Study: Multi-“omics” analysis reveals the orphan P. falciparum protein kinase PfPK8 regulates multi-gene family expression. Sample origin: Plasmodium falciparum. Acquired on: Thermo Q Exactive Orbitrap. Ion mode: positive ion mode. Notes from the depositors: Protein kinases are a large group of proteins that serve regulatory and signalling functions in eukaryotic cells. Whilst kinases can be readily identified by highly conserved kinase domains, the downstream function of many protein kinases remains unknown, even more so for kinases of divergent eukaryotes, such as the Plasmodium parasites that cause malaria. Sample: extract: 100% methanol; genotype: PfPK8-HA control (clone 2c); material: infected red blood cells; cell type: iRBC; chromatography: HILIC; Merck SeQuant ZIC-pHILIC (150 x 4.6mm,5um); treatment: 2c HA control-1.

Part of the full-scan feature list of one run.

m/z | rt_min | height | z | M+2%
763.529 | 6.38 | 1.7e5 | - | -
87.847 | 6.40 | 3.5e5 | - | -
466.329 | 6.40 | 1.4e5 | - | -
418.201 | 6.41 | 7.4e5 | - | -
1131.307 | 6.41 | 1.4e5 | - | -
575.503 | 6.43 | 1.3e5 | - | -
760.469 | 6.45 | 6.7e5 | - | -
789.772 | 6.45 | 2.2e5 | - | -
124.039 | 6.45 | 1.2e5 | - | -
87.400 | 6.46 | 1.0e6 | - | -
898.785 | 6.46 | 4.9e5 | - | -
87.176 | 6.46 | 3.3e5 | - | -
274.165 | 6.46 | 1.3e5 | - | -
848.769 | 6.48 | 3.9e5 | - | -
161.096 | 6.48 | 3.4e5 | - | -
87.735 | 6.49 | 1.2e6 | - | -
761.734 | 6.49 | 3.9e5 | - | -
1056.292 | 6.49 | 2.5e5 | - | -
788.462 | 6.51 | 4.6e5 | - | -
86.066 | 6.51 | 3.9e5 | - | -
753.562 | 6.51 | 2.8e5 | - | -
842.719 | 6.51 | 2.1e5 | - | -
897.771 | 6.52 | 2.2e5 | - | -
851.786 | 6.52 | 2.1e5 | - | -
314.280 | 6.54 | 1.1e6 | 1 | -
872.770 | 6.54 | 6.0e5 | - | -
304.176 | 6.54 | 2.9e5 | - | -
870.753 | 6.54 | 2.9e5 | - | -
717.584 | 6.54 | 1.4e5 | - | -
497.340 | 6.54 | 1.2e5 | - | -
302.150 | 6.55 | 3.2e5 | - | -
1130.310 | 6.55 | 3.0e5 | - | -
90.409 | 6.55 | 2.9e5 | - | -
343.162 | 6.55 | 2.6e5 | - | -
758.642 | 6.55 | 1.3e5 | - | -
100.076 | 6.57 | 7.0e5 | - | -
251.164 | 6.57 | 2.8e5 | - | -
792.632 | 6.59 | 3.9e5 | - | -
1055.297 | 6.59 | 2.2e5 | - | -
901.806 | 6.59 | 2.1e5 | - | -
